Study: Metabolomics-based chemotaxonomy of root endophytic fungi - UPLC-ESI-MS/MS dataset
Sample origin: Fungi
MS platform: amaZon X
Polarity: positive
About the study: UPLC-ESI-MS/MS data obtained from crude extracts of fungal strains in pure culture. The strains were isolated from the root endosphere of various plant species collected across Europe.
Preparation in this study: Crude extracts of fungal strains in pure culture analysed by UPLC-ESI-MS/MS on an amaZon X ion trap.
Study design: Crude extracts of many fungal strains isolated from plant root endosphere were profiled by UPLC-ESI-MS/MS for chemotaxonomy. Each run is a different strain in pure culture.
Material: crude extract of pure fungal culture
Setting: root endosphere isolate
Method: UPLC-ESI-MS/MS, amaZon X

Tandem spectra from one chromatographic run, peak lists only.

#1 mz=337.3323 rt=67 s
{115.095, 40}, {143.049, 274}, {144.076, 45}, {189.036, 907}, {190.053, 122}, {205.088, 999}, {206.081, 182}, {221.041, 148}, {231.063, 225}, {249.043, 323}, {250.037, 60}, {267.037, 936}, {268.040, 139}, {319.113, 33}

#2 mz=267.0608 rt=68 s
{115.140, 39}, {143.030, 431}, {144.056, 47}, {189.009, 999}, {190.029, 99}, {203.004, 41}, {205.082, 874}, {206.052, 143}, {218.053, 45}, {221.039, 151}, {231.029, 187}, {247.202, 55}, {248.131, 52}, {249.057, 317}

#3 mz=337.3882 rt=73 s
{115.124, 54}, {143.059, 251}, {189.028, 656}, {190.046, 109}, {205.068, 999}, {206.093, 171}, {221.057, 177}, {231.063, 198}, {232.049, 40}, {249.044, 272}, {250.060, 53}, {267.034, 880}, {268.034, 125}, {319.171, 42}

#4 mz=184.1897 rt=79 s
{124.162, 39}, {125.078, 32}, {128.056, 277}, {142.102, 999}, {143.113, 14}, {164.946, 21}, {166.077, 115}

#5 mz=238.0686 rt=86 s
{118.079, 118}, {133.045, 29}, {178.010, 44}, {194.116, 70}, {196.866, 33}, {203.022, 28}, {206.046, 999}, {206.992, 35}, {207.194, 32}, {209.043, 28}, {214.928, 29}, {219.134, 108}, {219.954, 49}, {220.119, 51}

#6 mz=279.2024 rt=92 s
{137.178, 241}, {201.003, 251}, {205.039, 257}, {208.991, 232}, {219.020, 999}, {220.010, 321}, {235.007, 315}, {245.059, 292}, {249.207, 704}, {250.835, 221}, {254.837, 243}, {260.149, 536}, {261.876, 230}, {263.897, 253}

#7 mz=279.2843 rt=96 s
{149.147, 173}, {151.080, 150}, {180.090, 364}, {189.241, 169}, {206.048, 157}, {219.061, 999}, {220.009, 425}, {232.022, 212}, {234.052, 383}, {240.272, 150}, {256.991, 137}, {259.772, 172}, {261.266, 315}, {263.069, 186}

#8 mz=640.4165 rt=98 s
{196.148, 999}, {197.181, 166}, {214.159, 409}, {309.934, 230}, {427.314, 543}, {428.136, 157}, {527.268, 404}, {576.754, 154}, {592.665, 173}, {611.772, 240}, {612.315, 340}, {620.651, 210}, {622.945, 163}, {638.398, 182}

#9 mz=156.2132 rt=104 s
{124.026, 999}, {124.196, 354}

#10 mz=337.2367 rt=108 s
{115.108, 43}, {143.080, 270}, {189.046, 671}, {190.056, 62}, {203.091, 34}, {205.079, 999}, {206.060, 155}, {221.111, 153}, {222.068, 35}, {231.054, 292}, {249.056, 293}, {250.070, 69}, {267.043, 875}, {268.074, 102}

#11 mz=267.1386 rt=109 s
{115.153, 38}, {143.039, 253}, {189.036, 999}, {189.977, 50}, {191.112, 40}, {205.059, 640}, {206.047, 74}, {219.934, 39}, {220.996, 125}, {223.074, 37}, {247.164, 66}, {248.030, 89}, {249.085, 285}, {249.996, 69}

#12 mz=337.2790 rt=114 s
{115.106, 48}, {143.067, 262}, {144.062, 34}, {189.052, 605}, {190.030, 77}, {205.094, 999}, {206.093, 156}, {221.057, 108}, {222.099, 37}, {231.046, 207}, {249.072, 300}, {250.038, 51}, {267.027, 731}, {268.073, 148}

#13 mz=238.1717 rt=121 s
{111.022, 52}, {118.019, 258}, {121.081, 36}, {133.013, 54}, {151.896, 84}, {152.085, 91}, {153.116, 65}, {175.147, 39}, {206.023, 999}, {207.011, 86}, {208.925, 39}, {211.021, 57}, {219.032, 156}, {220.021, 56}

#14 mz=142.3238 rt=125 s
{113.990, 265}, {124.053, 999}

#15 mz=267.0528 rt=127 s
{115.027, 37}, {143.042, 352}, {189.006, 999}, {190.002, 55}, {205.084, 925}, {206.066, 127}, {220.027, 66}, {221.006, 120}, {221.980, 42}, {231.259, 51}, {247.136, 101}, {248.038, 76}, {249.088, 203}, {250.081, 51}

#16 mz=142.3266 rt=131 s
{114.018, 999}, {123.893, 254}, {125.051, 949}

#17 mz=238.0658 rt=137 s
{104.959, 24}, {118.025, 97}, {125.928, 35}, {152.081, 25}, {165.084, 69}, {168.053, 27}, {190.084, 30}, {192.000, 41}, {206.061, 999}, {207.100, 120}, {209.071, 34}, {219.102, 105}, {220.956, 97}, {231.741, 26}

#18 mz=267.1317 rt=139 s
{143.043, 485}, {144.102, 33}, {189.048, 999}, {190.007, 106}, {203.178, 34}, {205.082, 655}, {206.035, 197}, {220.080, 66}, {220.999, 96}, {222.003, 63}, {231.035, 58}, {248.045, 121}, {249.043, 366}, {249.985, 39}

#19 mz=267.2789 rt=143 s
{115.059, 38}, {143.082, 370}, {189.035, 999}, {190.095, 74}, {193.209, 26}, {205.044, 810}, {206.127, 89}, {219.997, 32}, {221.057, 68}, {222.061, 31}, {230.986, 63}, {248.043, 119}, {249.021, 284}, {250.041, 91}

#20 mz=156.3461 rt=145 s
{110.076, 90}, {111.021, 271}, {114.084, 409}, {121.022, 460}, {124.057, 999}, {137.114, 138}, {142.042, 31}

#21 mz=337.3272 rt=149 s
{115.046, 66}, {143.087, 297}, {144.033, 36}, {189.036, 794}, {190.046, 88}, {205.088, 999}, {206.085, 149}, {221.086, 151}, {231.069, 238}, {232.044, 62}, {249.073, 333}, {250.057, 91}, {267.042, 846}, {268.048, 132}

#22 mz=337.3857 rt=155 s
{115.104, 45}, {143.080, 248}, {144.037, 29}, {189.006, 889}, {190.013, 132}, {203.070, 64}, {205.125, 999}, {206.064, 198}, {221.092, 158}, {231.051, 257}, {249.092, 355}, {250.052, 55}, {267.055, 867}, {268.015, 154}

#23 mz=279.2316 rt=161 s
{123.022, 344}, {147.117, 629}, {147.928, 248}, {169.053, 238}, {178.896, 234}, {180.019, 541}, {194.991, 263}, {218.996, 999}, {219.950, 230}, {226.994, 307}, {245.196, 607}, {254.834, 362}, {261.109, 487}, {262.226, 291}

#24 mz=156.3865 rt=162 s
{114.111, 19}, {114.990, 55}, {123.834, 157}, {124.092, 999}, {127.990, 209}

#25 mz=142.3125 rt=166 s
{124.120, 999}, {125.084, 784}

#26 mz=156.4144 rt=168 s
{101.053, 340}, {111.134, 347}, {113.974, 189}, {124.009, 999}, {137.052, 146}, {140.052, 202}

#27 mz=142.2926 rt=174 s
{113.928, 462}, {123.116, 912}, {124.897, 999}

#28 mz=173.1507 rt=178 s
{110.052, 529}, {128.990, 795}, {131.015, 563}, {135.084, 970}, {140.985, 115}, {143.147, 995}, {149.008, 323}, {150.048, 140}, {152.928, 390}, {153.927, 922}, {154.928, 999}

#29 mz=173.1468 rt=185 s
{111.092, 460}, {112.960, 304}, {115.141, 93}, {125.147, 330}, {128.166, 56}, {128.987, 87}, {131.064, 999}, {142.016, 65}, {143.137, 14}, {153.120, 480}, {156.985, 399}

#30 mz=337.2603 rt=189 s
{115.151, 49}, {143.057, 346}, {144.044, 34}, {189.068, 820}, {190.026, 82}, {205.083, 999}, {206.082, 112}, {221.104, 184}, {231.072, 238}, {232.049, 39}, {249.067, 284}, {250.111, 69}, {267.043, 895}, {268.073, 159}

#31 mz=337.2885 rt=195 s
{115.146, 39}, {143.060, 261}, {189.062, 632}, {190.064, 116}, {203.107, 40}, {205.108, 999}, {206.114, 141}, {221.088, 109}, {231.063, 249}, {232.098, 49}, {249.047, 248}, {250.088, 58}, {267.043, 671}, {268.042, 96}

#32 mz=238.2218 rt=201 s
{118.043, 109}, {133.084, 45}, {175.182, 80}, {176.156, 58}, {178.139, 37}, {191.003, 36}, {192.065, 141}, {203.061, 34}, {206.012, 999}, {207.051, 69}, {210.030, 51}, {215.866, 63}, {220.067, 43}, {220.881, 49}

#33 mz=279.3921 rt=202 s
{131.074, 268}, {137.067, 201}, {180.057, 334}, {190.095, 206}, {205.064, 199}, {219.087, 270}, {219.983, 512}, {234.013, 223}, {234.948, 244}, {236.204, 202}, {237.057, 288}, {245.199, 430}, {250.156, 999}, {262.174, 200}

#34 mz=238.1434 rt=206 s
{118.051, 83}, {149.147, 33}, {151.084, 19}, {177.991, 56}, {191.983, 117}, {192.943, 23}, {206.062, 999}, {207.118, 84}, {209.974, 36}, {210.227, 29}, {213.022, 28}, {219.150, 131}, {220.061, 72}, {235.212, 22}

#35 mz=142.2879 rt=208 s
{111.906, 12}, {123.868, 999}, {124.135, 70}, {125.047, 442}

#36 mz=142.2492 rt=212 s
{109.922, 270}, {113.990, 345}, {124.177, 999}, {127.053, 524}

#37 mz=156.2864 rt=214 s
{109.146, 104}, {124.008, 999}, {128.159, 192}, {137.111, 278}, {137.895, 55}, {141.959, 534}

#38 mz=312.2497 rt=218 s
{117.093, 63}, {121.100, 14}, {145.073, 659}, {146.048, 65}, {160.089, 11}, {175.070, 28}, {176.071, 21}, {177.041, 999}, {178.043, 123}, {188.005, 624}, {189.022, 53}, {206.038, 20}, {267.068, 17}, {295.057, 23}

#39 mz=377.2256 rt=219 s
{157.109, 55}, {172.069, 73}, {195.042, 89}, {225.835, 64}, {240.303, 50}, {243.043, 999}, {244.045, 269}, {251.120, 60}, {335.867, 102}, {341.034, 61}, {349.921, 67}, {357.968, 85}, {359.073, 216}, {360.017, 94}

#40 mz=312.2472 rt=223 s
{145.113, 568}, {146.040, 77}, {174.952, 90}, {177.042, 999}, {178.055, 133}, {188.036, 719}, {189.043, 138}, {225.954, 98}, {254.990, 86}, {266.999, 117}, {277.132, 92}, {287.086, 72}, {294.183, 112}, {295.066, 127}

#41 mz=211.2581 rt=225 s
{127.157, 148}, {131.115, 64}, {151.959, 72}, {155.112, 258}, {166.091, 123}, {170.146, 999}, {180.084, 93}, {183.127, 680}, {185.991, 103}, {191.058, 133}, {192.188, 98}, {193.086, 60}, {194.093, 227}, {194.991, 105}

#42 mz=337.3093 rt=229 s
{115.076, 48}, {143.083, 203}, {189.034, 638}, {190.042, 74}, {203.076, 57}, {205.094, 999}, {206.089, 133}, {221.056, 151}, {231.043, 242}, {249.054, 224}, {250.031, 63}, {267.092, 699}, {268.057, 129}, {319.126, 56}

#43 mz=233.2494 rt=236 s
{170.164, 200}, {170.906, 119}, {171.150, 527}, {172.109, 163}, {173.115, 83}, {175.135, 276}, {189.925, 285}, {191.049, 999}, {192.052, 81}, {212.892, 133}, {213.115, 128}, {213.930, 183}, {214.977, 389}, {216.237, 129}

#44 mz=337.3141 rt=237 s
{143.084, 285}, {189.037, 772}, {190.007, 72}, {205.087, 999}, {206.112, 153}, {221.098, 140}, {222.007, 45}, {231.045, 258}, {232.017, 33}, {249.073, 296}, {250.160, 69}, {267.031, 734}, {268.023, 114}, {318.060, 32}

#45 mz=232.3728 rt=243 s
{128.836, 87}, {161.023, 78}, {170.094, 265}, {171.068, 999}, {173.084, 73}, {174.975, 113}, {180.081, 75}, {190.053, 97}, {191.060, 122}, {199.053, 301}, {203.058, 119}, {212.055, 76}, {212.998, 146}, {215.052, 213}

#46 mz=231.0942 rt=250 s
{128.035, 136}, {152.091, 17}, {156.095, 72}, {170.109, 999}, {171.125, 94}, {180.091, 17}, {184.123, 31}, {185.079, 20}, {189.055, 16}, {198.040, 144}, {199.099, 15}, {211.138, 31}, {212.023, 115}, {213.015, 29}

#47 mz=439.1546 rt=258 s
{169.095, 146}, {240.092, 392}, {241.078, 93}, {257.117, 269}, {271.084, 82}, {350.131, 74}, {368.200, 64}, {393.182, 85}, {411.218, 999}, {412.203, 229}, {420.101, 61}, {421.210, 490}, {422.193, 150}, {423.106, 102}

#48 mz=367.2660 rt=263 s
{316.999, 457}, {317.980, 103}, {319.037, 22}, {334.992, 999}, {335.977, 197}, {336.988, 17}, {348.994, 108}, {349.967, 12}

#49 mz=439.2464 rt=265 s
{169.071, 111}, {240.100, 306}, {257.145, 240}, {271.132, 94}, {368.196, 80}, {394.355, 63}, {395.101, 79}, {403.075, 116}, {411.204, 999}, {412.216, 233}, {420.112, 93}, {421.196, 540}, {422.212, 208}, {423.016, 89}

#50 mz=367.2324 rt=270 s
{184.076, 25}, {292.007, 18}, {294.149, 19}, {306.163, 24}, {316.993, 457}, {318.004, 52}, {331.217, 40}, {334.968, 999}, {335.960, 78}, {340.106, 25}, {348.037, 18}, {348.973, 131}, {350.078, 65}, {360.053, 41}

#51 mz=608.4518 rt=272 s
{420.032, 48}, {420.959, 39}, {441.152, 35}, {504.284, 36}, {545.074, 50}, {547.193, 47}, {573.675, 55}, {576.065, 38}, {589.930, 52}, {591.245, 999}, {592.028, 121}, {592.291, 142}, {593.269, 71}, {600.217, 34}

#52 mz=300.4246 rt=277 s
{173.136, 708}, {174.146, 71}, {185.111, 559}, {186.193, 53}, {200.124, 23}, {213.187, 101}, {215.089, 999}, {216.109, 105}, {223.107, 44}, {253.193, 153}, {270.172, 220}, {271.193, 43}, {282.216, 97}, {283.172, 39}

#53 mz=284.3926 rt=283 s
{100.133, 43}, {107.148, 16}, {128.121, 36}, {139.169, 20}, {157.154, 296}, {199.108, 999}, {200.137, 100}, {213.195, 159}, {223.184, 54}, {237.220, 36}, {238.084, 16}, {267.249, 20}

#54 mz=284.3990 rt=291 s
{128.172, 47}, {139.184, 13}, {157.141, 212}, {158.095, 30}, {184.123, 16}, {199.121, 999}, {200.128, 107}, {207.201, 13}, {213.146, 140}, {223.169, 15}, {237.156, 21}, {238.121, 16}, {265.016, 13}, {267.130, 19}

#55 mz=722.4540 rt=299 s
{414.322, 23}, {415.351, 28}, {558.433, 25}, {574.386, 18}, {576.361, 120}, {577.347, 84}, {658.095, 19}, {702.941, 24}, {703.244, 21}, {704.396, 999}, {704.925, 20}, {705.407, 426}, {706.366, 373}, {720.389, 674}

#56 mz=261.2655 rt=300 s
{142.928, 187}, {157.022, 242}, {175.053, 151}, {182.084, 225}, {184.021, 149}, {200.978, 330}, {210.122, 158}, {219.107, 999}, {225.084, 237}, {233.068, 480}, {236.803, 156}, {241.956, 486}, {243.111, 543}, {244.046, 249}

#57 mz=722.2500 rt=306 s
{394.272, 20}, {412.370, 25}, {414.329, 527}, {415.346, 213}, {416.288, 25}, {574.290, 44}, {575.222, 21}, {576.356, 999}, {577.320, 608}, {578.335, 149}, {704.415, 139}, {705.339, 60}, {706.499, 34}, {720.412, 846}

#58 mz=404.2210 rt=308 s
{284.095, 163}, {287.123, 219}, {310.261, 316}, {312.247, 277}, {318.989, 697}, {324.219, 172}, {338.197, 324}, {343.155, 139}, {371.038, 198}, {374.151, 263}, {384.227, 999}, {385.228, 519}, {386.204, 936}, {387.147, 229}

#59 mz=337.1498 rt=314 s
{115.065, 57}, {143.017, 246}, {189.027, 717}, {193.110, 38}, {205.045, 999}, {206.169, 36}, {221.036, 194}, {231.034, 228}, {248.986, 201}, {249.167, 36}, {267.045, 723}, {291.020, 50}, {319.078, 57}, {320.101, 37}

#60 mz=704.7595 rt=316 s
{396.243, 507}, {397.355, 383}, {519.991, 76}, {558.305, 735}, {559.312, 999}, {560.219, 101}, {561.294, 72}, {641.168, 95}, {642.894, 113}, {667.687, 74}, {670.921, 93}, {672.037, 114}, {684.716, 77}, {697.318, 74}

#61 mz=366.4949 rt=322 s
{153.097, 259}, {154.036, 72}, {198.211, 114}, {214.121, 104}, {221.110, 630}, {222.105, 80}, {223.077, 216}, {249.056, 777}, {250.098, 175}, {251.113, 158}, {267.041, 110}, {348.182, 999}, {349.152, 166}, {350.195, 476}

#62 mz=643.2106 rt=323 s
{203.100, 55}, {209.117, 26}, {322.152, 102}, {323.136, 22}, {411.209, 999}, {412.226, 193}, {423.324, 27}, {536.267, 79}, {537.116, 23}, {623.228, 24}, {624.156, 93}, {625.256, 379}, {625.741, 31}, {626.242, 83}

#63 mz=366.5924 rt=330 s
{125.128, 115}, {153.056, 194}, {154.138, 134}, {198.115, 225}, {221.093, 255}, {223.106, 151}, {233.063, 151}, {249.071, 999}, {250.104, 105}, {251.116, 121}, {267.030, 112}, {347.173, 282}, {348.146, 675}, {350.241, 182}

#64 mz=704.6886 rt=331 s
{378.209, 96}, {382.356, 105}, {396.267, 400}, {397.265, 152}, {398.273, 130}, {558.286, 999}, {559.290, 728}, {560.315, 381}, {561.418, 147}, {641.026, 110}, {667.225, 92}, {685.142, 147}, {685.992, 125}, {687.083, 120}

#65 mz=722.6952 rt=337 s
{253.125, 36}, {378.305, 18}, {396.310, 41}, {414.270, 10}, {560.435, 19}, {576.277, 18}, {704.387, 999}, {704.925, 12}, {705.355, 497}, {706.347, 95}, {720.345, 14}

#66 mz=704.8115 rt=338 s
{364.327, 18}, {379.347, 32}, {380.379, 62}, {381.314, 21}, {396.305, 24}, {398.343, 999}, {399.317, 206}, {558.328, 58}, {559.272, 33}, {559.492, 14}, {560.342, 699}, {561.311, 203}, {685.086, 13}, {702.376, 57}

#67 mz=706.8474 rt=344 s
{368.209, 45}, {398.352, 354}, {399.330, 219}, {399.491, 66}, {560.312, 999}, {561.326, 794}, {562.320, 185}

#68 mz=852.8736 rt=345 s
{398.310, 281}, {399.339, 126}, {400.395, 71}, {706.427, 999}, {707.402, 892}, {708.324, 423}

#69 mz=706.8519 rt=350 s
{366.348, 28}, {380.382, 66}, {381.315, 29}, {382.312, 32}, {398.360, 391}, {399.334, 224}, {400.319, 32}, {560.371, 999}, {561.361, 830}, {561.842, 29}, {562.355, 215}, {563.399, 29}, {704.512, 57}

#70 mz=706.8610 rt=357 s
{380.411, 43}, {381.201, 42}, {397.368, 26}, {398.349, 419}, {399.325, 183}, {400.312, 94}, {560.344, 999}, {561.277, 495}, {561.435, 208}, {561.866, 44}, {562.325, 129}, {563.430, 39}, {634.210, 40}, {677.803, 31}

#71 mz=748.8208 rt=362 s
{398.340, 374}, {399.372, 156}, {427.349, 107}, {560.360, 509}, {561.404, 407}, {562.438, 102}, {588.297, 999}, {589.332, 858}, {590.413, 154}, {602.312, 193}, {603.379, 264}, {688.412, 768}, {689.367, 513}, {690.391, 121}

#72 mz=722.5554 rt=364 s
{253.271, 15}, {396.323, 25}, {412.192, 13}, {569.833, 18}, {574.383, 22}, {575.330, 21}, {576.274, 16}, {676.206, 14}, {702.249, 25}, {703.283, 21}, {704.432, 552}, {705.378, 221}, {706.396, 56}, {720.400, 999}

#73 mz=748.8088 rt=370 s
{398.294, 492}, {399.400, 441}, {560.307, 871}, {561.409, 438}, {562.285, 197}, {588.357, 999}, {589.286, 850}, {590.405, 199}, {602.279, 350}, {603.291, 356}, {688.328, 662}, {689.395, 636}, {690.449, 386}, {746.420, 217}

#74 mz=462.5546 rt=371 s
{232.068, 105}, {249.995, 43}, {253.147, 26}, {317.115, 989}, {318.138, 142}, {319.060, 30}, {345.154, 26}, {363.121, 31}, {389.217, 48}, {402.224, 33}, {443.019, 66}, {444.224, 999}, {445.183, 147}, {446.290, 67}

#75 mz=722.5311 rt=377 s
{204.080, 147}, {253.139, 41}, {397.288, 50}, {398.163, 48}, {414.313, 39}, {576.240, 105}, {676.313, 98}, {690.305, 615}, {691.340, 400}, {692.234, 66}, {704.389, 999}, {705.357, 391}, {706.313, 97}, {720.420, 232}

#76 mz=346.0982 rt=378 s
{216.180, 86}, {282.285, 30}, {291.294, 25}, {292.302, 222}, {293.343, 58}, {298.310, 40}, {308.308, 345}, {309.261, 68}, {310.323, 779}, {311.334, 153}, {326.299, 821}, {327.303, 111}, {328.287, 999}, {329.274, 220}

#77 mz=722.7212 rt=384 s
{204.191, 67}, {380.295, 104}, {494.216, 48}, {505.132, 48}, {576.285, 82}, {649.349, 50}, {690.365, 540}, {691.376, 319}, {692.322, 58}, {703.190, 122}, {704.411, 999}, {705.345, 307}, {706.370, 345}, {720.415, 349}

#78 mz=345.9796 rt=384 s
{240.241, 27}, {254.240, 46}, {272.276, 44}, {291.254, 21}, {292.334, 95}, {293.246, 36}, {308.295, 299}, {309.284, 107}, {310.309, 467}, {311.303, 99}, {326.289, 999}, {327.279, 234}, {328.287, 520}, {329.268, 68}

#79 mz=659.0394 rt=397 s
{308.972, 219}, {326.924, 14}, {339.230, 13}, {340.983, 999}, {341.969, 119}, {426.178, 10}, {584.218, 29}, {598.183, 14}, {624.129, 10}, {639.184, 24}, {640.245, 31}, {641.233, 38}, {642.262, 43}, {654.616, 14}

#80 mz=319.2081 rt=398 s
{274.991, 16}, {286.960, 999}, {287.950, 52}, {304.960, 65}

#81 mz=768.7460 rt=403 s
{320.113, 69}, {433.222, 171}, {451.268, 50}, {520.193, 137}, {521.285, 45}, {538.248, 78}, {633.232, 811}, {634.208, 201}, {651.221, 233}, {651.788, 69}, {652.195, 85}, {652.512, 29}, {750.414, 999}, {751.397, 377}

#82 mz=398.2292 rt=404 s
{129.143, 421}, {145.139, 592}, {253.051, 549}, {327.156, 349}, {327.312, 341}, {339.092, 336}, {352.099, 424}, {379.177, 429}, {380.274, 840}, {381.134, 783}, {382.268, 999}, {383.276, 363}, {389.169, 391}, {396.318, 372}

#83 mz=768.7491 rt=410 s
{320.164, 60}, {433.199, 142}, {451.190, 76}, {452.207, 49}, {520.207, 121}, {538.175, 96}, {633.224, 813}, {634.174, 259}, {651.223, 224}, {651.584, 85}, {652.246, 74}, {750.400, 999}, {751.414, 362}, {752.414, 33}

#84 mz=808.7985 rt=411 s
{453.322, 70}, {550.208, 71}, {578.229, 41}, {663.327, 128}, {760.420, 64}, {761.246, 44}, {772.444, 89}, {773.350, 69}, {778.405, 134}, {779.375, 97}, {788.506, 48}, {790.422, 999}, {791.376, 526}, {792.383, 118}

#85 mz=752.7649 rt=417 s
{320.148, 78}, {432.703, 16}, {433.194, 133}, {434.203, 38}, {451.225, 41}, {522.232, 456}, {523.240, 158}, {618.179, 11}, {634.254, 24}, {635.272, 770}, {636.219, 290}, {734.419, 999}, {735.408, 388}, {736.343, 24}

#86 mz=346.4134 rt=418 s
{240.189, 16}, {256.254, 93}, {258.200, 31}, {273.264, 17}, {275.317, 19}, {292.285, 82}, {293.319, 52}, {298.323, 20}, {309.299, 18}, {310.314, 780}, {311.303, 180}, {327.281, 33}, {328.301, 999}, {329.303, 199}

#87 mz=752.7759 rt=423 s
{320.155, 80}, {338.152, 15}, {433.194, 166}, {434.172, 25}, {451.239, 76}, {522.235, 537}, {523.238, 102}, {634.738, 32}, {635.274, 811}, {635.903, 34}, {636.253, 225}, {734.420, 999}, {735.373, 443}, {736.346, 18}

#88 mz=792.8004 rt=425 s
{437.348, 115}, {463.223, 48}, {534.235, 42}, {562.176, 27}, {647.314, 103}, {648.284, 34}, {744.356, 33}, {756.391, 91}, {757.391, 43}, {762.407, 136}, {763.430, 40}, {774.442, 999}, {775.368, 392}, {776.390, 112}

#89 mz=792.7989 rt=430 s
{437.290, 107}, {438.331, 29}, {534.287, 78}, {535.291, 32}, {647.310, 136}, {648.286, 55}, {744.429, 44}, {756.394, 76}, {757.404, 45}, {762.390, 119}, {763.469, 48}, {774.399, 999}, {775.396, 516}, {776.330, 96}

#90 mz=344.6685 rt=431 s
{135.109, 29}, {137.059, 25}, {163.165, 19}, {217.179, 17}, {249.151, 23}, {273.295, 45}, {274.183, 13}, {291.221, 51}, {308.300, 301}, {309.303, 132}, {310.276, 179}, {326.283, 999}, {327.231, 192}, {328.302, 94}

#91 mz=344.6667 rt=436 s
{123.077, 16}, {245.074, 30}, {254.259, 14}, {272.265, 20}, {273.286, 18}, {291.298, 27}, {292.313, 31}, {308.282, 360}, {309.276, 61}, {310.320, 58}, {325.196, 54}, {326.300, 999}, {327.304, 200}, {328.292, 41}
